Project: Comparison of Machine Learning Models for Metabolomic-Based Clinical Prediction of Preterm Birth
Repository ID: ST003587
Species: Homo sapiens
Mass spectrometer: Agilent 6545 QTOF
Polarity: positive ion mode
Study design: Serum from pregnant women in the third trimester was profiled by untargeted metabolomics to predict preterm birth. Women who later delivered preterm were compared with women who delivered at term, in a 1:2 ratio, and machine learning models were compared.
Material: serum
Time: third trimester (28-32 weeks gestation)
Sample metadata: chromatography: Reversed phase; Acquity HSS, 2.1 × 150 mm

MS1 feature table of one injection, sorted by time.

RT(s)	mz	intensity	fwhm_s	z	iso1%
575	361.197	6.1e2	7	-	-
576	459.313	9.6e2	11	2	34
576	619.910	6.0e2	12	-	-
576	450.298	9.9e2	12	-	-
576	347.160	1.1e3	3	-	-
576	377.191	7.0e2	4	-	-
577	347.182	1.5e3	4	1	21
577	168.577	1.5e3	4	-	-
577	268.167	1.2e3	4	-	-
577	279.156	2.4e3	4	-	-
577	245.153	1.7e3	4	-	-
577	899.589	8.1e2	15	-	-
577	341.126	6.0e2	4	-	-
577	333.166	8.5e2	5	-	-
577	211.100	6.0e2	4	-	-
578	481.276	1.1e3	3	1	28
578	267.135	9.9e2	4	-	-
578	189.091	9.4e2	3	-	-
578	361.233	8.5e2	4	-	-
578	381.199	7.2e2	3	-	-
578	357.202	6.0e2	8	-	-
578	313.096	1.3e3	4	-	-
578	439.236	1.0e3	3	1	37
578	285.102	7.5e2	4	-	-
578	547.284	7.3e2	3	-	-
578	335.218	2.4e3	4	1	20
578	548.274	1.9e3	3	1	29
578	311.125	1.2e3	4	-	-
578	597.897	8.9e2	12	-	-
578	252.127	7.0e2	4	-	-
578	347.218	6.6e2	6	-	-
578	325.197	5.9e2	7	-	-
579	258.623	3.1e3	4	2	39
579	331.223	6.5e2	10	-	-
579	315.192	1.0e3	5	-	-
579	425.213	9.1e2	4	-	-
579	522.255	6.4e2	3	-	-
579	436.798	1.5e3	11	2	55
579	282.623	1.2e3	3	2	36
580	600.376	2.5e3	11	2	69
580	572.435	1.1e3	9	1	31
580	428.285	9.6e2	9	1	31
580	291.192	6.8e2	18	-	-
580	524.273	2.6e3	3	-	-
580	271.167	7.1e2	3	-	-
580	293.150	4.8e3	2	1	17
580	270.623	1.8e3	3	2	33
580	373.234	1.0e3	2	-	-
581	140.068	2.0e3	4	-	-
581	411.198	1.8e3	2	1	21
581	578.363	2.9e3	15	2	60
581	294.206	1.0e3	3	-	-
581	530.289	6.7e2	3	2	56
581	627.298	3.3e3	7	-	-
581	855.563	2.2e3	10	-	-
582	303.646	1.4e3	5	2	30
582	575.884	8.6e2	15	2	76
582	844.474	7.9e2	4	2	93
582	255.193	4.2e3	7	1	15
582	288.632	4.1e3	7	2	36
582	548.298	2.0e3	4	2	55
582	287.130	1.7e3	7	1	30
582	558.292	1.4e3	5	-	-
582	621.280	1.0e3	7	-	-
582	856.566	9.9e2	10	-	-
582	619.255	7.8e2	7	-	-
582	563.813	6.8e2	5	-	-
583	200.201	4.5e3	4	1	13
583	604.290	1.9e3	7	-	-
583	287.632	1.8e3	6	2	29
583	550.302	1.3e3	3	2	61
583	651.427	7.3e2	4	-	-
583	835.980	6.9e2	4	2	71
583	275.161	6.4e2	7	-	-
583	798.978	2.7e3	3	2	85
583	546.795	1.4e3	4	2	88
583	559.295	9.0e2	5	2	36
583	564.306	6.2e2	6	-	-
584	811.537	4.2e3	9	1	35
584	289.631	1.8e3	6	2	30
584	607.401	1.2e3	4	1	32
584	271.657	8.7e2	7	-	-
584	281.643	6.3e2	6	-	-
584	813.986	2.1e3	4	2	92
584	810.977	1.1e3	4	2	88
584	560.297	9.8e2	5	2	50
584	563.374	2.1e3	4	1	25
584	563.312	1.1e3	5	-	-
584	825.985	7.1e2	5	2	91
585	551.312	4.0e3	4	2	56
585	300.633	8.4e2	6	2	47
585	519.349	3.1e3	4	-	-
585	453.244	2.6e3	4	1	21
585	634.306	6.8e2	4	-	-
586	475.322	4.8e3	4	1	21
586	470.367	8.2e2	4	-	-
586	553.872	1.4e3	11	2	54
586	628.298	8.6e2	7	-	-
586	418.265	8.5e2	11	-	-
587	219.195	2.6e3	3	1	15
